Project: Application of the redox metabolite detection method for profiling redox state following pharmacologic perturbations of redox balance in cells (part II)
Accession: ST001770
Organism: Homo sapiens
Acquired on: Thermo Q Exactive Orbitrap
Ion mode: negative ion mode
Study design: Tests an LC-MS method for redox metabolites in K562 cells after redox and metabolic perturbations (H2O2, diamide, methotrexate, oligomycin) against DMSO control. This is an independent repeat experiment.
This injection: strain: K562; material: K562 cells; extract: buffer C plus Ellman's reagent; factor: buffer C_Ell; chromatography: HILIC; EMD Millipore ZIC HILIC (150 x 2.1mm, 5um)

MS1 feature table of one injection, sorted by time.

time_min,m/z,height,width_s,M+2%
9.73,200.069,4.2e5,11,-
9.73,505.145,4.1e5,10,-
9.73,871.282,3.5e5,11,-
9.73,659.234,3.3e5,6,-
9.73,123.993,3.1e5,15,-
9.73,98.974,2.2e5,11,-
9.73,228.064,2.1e5,11,-
9.73,322.078,1.8e5,10,-
9.73,512.179,1.6e5,6,-
9.73,170.010,1.6e5,11,-
9.73,146.094,1.4e5,9,-
9.73,242.080,1.3e5,9,-
9.73,146.000,1.1e5,9,-
9.73,534.160,1.1e5,11,-
9.73,314.113,1.1e5,9,-
9.73,245.056,9.7e4,13,-
9.73,245.039,8.8e4,6,-
9.73,225.065,8.6e4,6,-
9.73,243.076,8.0e4,6,-
9.73,338.073,6.4e4,9,-
9.73,379.089,6.2e4,4,-
9.76,175.034,9.5e5,15,-
9.76,156.030,9.0e5,11,-
9.76,175.036,5.4e5,9,-
9.76,112.040,4.9e5,13,-
9.76,315.081,4.5e5,10,-
9.76,152.060,4.1e5,11,-
9.76,351.094,3.9e5,12,-
9.76,344.061,2.3e5,16,-
9.76,533.139,2.0e5,11,-
9.76,247.094,1.3e5,9,-
9.76,357.108,1.3e5,11,-
9.76,476.166,1.1e5,9,-
9.76,331.046,1.0e5,6,-
9.76,527.127,1.0e5,7,-
9.76,357.155,9.3e4,11,-
9.76,239.140,9.0e4,6,-
9.76,449.108,7.0e4,11,-
9.76,343.077,6.8e4,6,-
9.76,514.113,6.6e4,6,-
9.76,454.572,6.4e4,6,-
9.80,174.050,8.5e5,11,-
9.80,131.083,6.8e5,13,-
9.80,146.053,6.5e5,11,-
9.80,174.089,5.3e5,11,-
9.80,101.061,2.3e5,191,-
9.80,320.358,1.2e5,6,-
9.80,226.018,1.1e5,6,-
9.80,251.052,7.2e4,6,-
9.80,278.047,6.7e4,4,-
9.80,366.068,6.6e4,6,-
9.80,283.106,6.5e4,6,-
9.80,353.064,6.5e4,6,-
9.80,321.000,6.0e4,6,-
9.83,869.193,3.3e5,11,-
9.83,381.543,2.8e5,12,-
9.83,353.054,1.4e5,6,-
9.83,88.004,1.4e5,69,-
9.83,343.092,1.3e5,9,-
9.83,339.057,1.2e5,6,-
9.83,118.051,1.1e5,9,-
9.83,245.039,8.2e4,18,-
9.83,275.013,7.9e4,6,-
9.83,558.066,7.0e4,6,-
9.83,343.126,6.3e4,6,-
9.83,372.056,6.0e4,4,-
9.87,160.062,3.9e5,13,-
9.87,481.040,3.4e5,14,-
9.87,237.125,2.7e5,69,-
9.87,129.092,2.2e5,187,-
9.87,307.060,1.6e5,14,-
9.87,300.049,1.5e5,17,-
9.87,98.025,1.2e5,13,-
9.87,487.127,1.1e5,9,-
9.87,303.012,1.1e5,11,-
9.87,689.126,8.7e4,13,-
9.87,153.067,7.5e4,13,-
9.87,323.062,6.9e4,9,-
9.87,301.066,6.2e4,9,-
9.87,227.087,6.1e4,6,-
9.89,315.097,1.6e5,10,-
9.91,272.054,8.7e5,12,-
9.91,267.072,5.8e5,11,-
9.91,375.038,4.9e5,12,-
9.91,503.024,4.2e5,12,-
9.91,304.079,2.6e5,14,-
9.91,503.005,2.5e5,12,-
9.91,233.155,1.9e5,9,-
9.91,171.103,1.9e5,21,-
9.91,105.997,1.8e5,13,-
9.91,835.139,1.7e5,9,-
9.91,277.057,1.7e5,17,-
9.91,308.063,1.7e5,12,-
9.91,708.107,1.6e5,11,-
9.91,160.008,1.6e5,13,-
9.91,203.050,1.5e5,15,-
9.91,374.042,1.5e5,11,-
9.91,342.557,1.4e5,6,-
9.91,443.105,1.4e5,9,-
9.91,129.056,1.3e5,47,-
9.91,198.986,1.3e5,24,-
9.91,116.072,1.3e5,21,-
9.91,304.038,1.2e5,6,-
9.91,284.054,9.8e4,11,-
9.91,256.237,9.6e4,6,-
9.91,76.238,8.9e4,9,-
9.91,335.016,8.3e4,9,-
9.91,491.128,7.8e4,13,-
9.91,409.009,7.5e4,6,-
9.91,270.073,7.2e4,11,-
9.91,334.126,5.9e4,11,-
9.91,321.047,5.6e4,9,-
9.92,330.045,7.8e4,11,-
9.94,75.009,7.5e5,15,-
9.94,412.065,5.1e5,10,-
9.94,226.084,4.7e5,10,-
9.94,123.999,4.6e5,24,-
9.94,197.057,4.6e5,15,-
9.94,137.041,3.7e5,13,-
9.94,260.071,3.6e5,12,-
9.94,286.051,3.1e5,11,-
9.94,688.123,3.0e5,13,-
9.94,171.139,2.8e5,552,-
9.94,119.035,2.8e5,47,-
9.94,293.176,2.8e5,16,-
9.94,459.065,2.6e5,12,-
9.94,114.056,2.3e5,108,-
9.94,108.004,2.2e5,24,-
9.94,214.084,2.1e5,11,-
9.94,179.046,1.8e5,13,-
9.94,393.049,1.6e5,15,-
9.94,125.766,1.5e5,13,-
9.94,252.022,1.4e5,4,-
9.94,205.529,1.3e5,15,-
9.94,395.969,1.2e5,20,-
9.94,151.994,1.2e5,26,-
9.94,223.029,1.1e5,10,-
9.94,200.986,1.0e5,21,-
9.94,95.980,1.0e5,43,-
9.94,473.081,1.0e5,14,-
9.94,151.527,9.6e4,11,-
9.94,248.984,8.9e4,4,-
9.94,287.050,7.8e4,9,-
9.94,278.999,7.2e4,6,-
9.94,253.002,6.9e4,4,-
9.94,252.063,6.8e4,9,-
9.94,197.007,6.5e4,15,-
9.94,76.017,6.2e4,9,-
9.94,508.053,5.7e4,11,-
9.96,525.037,8.3e5,13,-
9.96,675.073,6.0e5,9,15
9.96,389.012,1.3e5,11,-
9.96,628.072,6.0e4,13,-
9.98,91.022,1.0e6,47,-
9.98,229.012,2.2e5,12,-
9.98,199.991,2.0e5,24,-
9.98,354.073,1.7e5,11,-
9.98,283.265,1.7e5,28,-
9.98,275.041,1.4e5,6,-
9.98,381.045,1.0e5,10,-
9.98,98.967,9.9e4,52,-
9.98,304.084,9.7e4,9,-
9.98,697.055,8.4e4,6,-
9.98,371.066,8.0e4,18,-
9.98,250.145,7.9e4,9,-
9.98,541.002,6.9e4,13,-
9.98,273.057,6.6e4,9,-
9.98,366.069,5.6e4,6,-
10.00,343.021,1.7e5,9,-
10.00,319.031,7.3e4,12,-
10.01,435.079,5.7e5,15,-
10.01,363.034,3.3e5,13,19
10.01,526.040,1.9e5,13,-
10.01,502.024,1.4e5,11,-
10.01,122.991,1.2e5,45,-
10.01,168.013,1.0e5,71,-
10.01,930.088,1.0e5,9,-
10.01,447.992,9.9e4,11,-
10.01,205.160,9.0e4,48,-
10.01,527.033,8.6e4,12,-
10.01,139.004,7.8e4,9,-
10.01,253.218,7.1e4,6,-
10.01,320.063,6.5e4,13,-
10.01,376.042,6.1e4,15,-
10.01,143.035,5.7e4,32,-
10.05,446.034,4.7e5,13,11
10.05,346.056,4.0e5,15,-
10.05,369.057,1.9e5,19,-
10.05,487.101,1.9e5,12,-
10.05,251.052,9.0e4,11,-
10.05,197.997,8.9e4,11,-
10.05,170.997,8.3e4,17,-
10.05,547.019,5.6e4,6,-
10.07,382.043,1.8e5,8,-
10.08,386.061,4.2e5,9,-
10.08,166.054,3.7e5,291,-
10.08,637.061,2.1e5,11,-
10.08,429.059,1.8e5,11,-
10.08,164.057,1.4e5,17,-
10.08,190.036,9.8e4,35,-
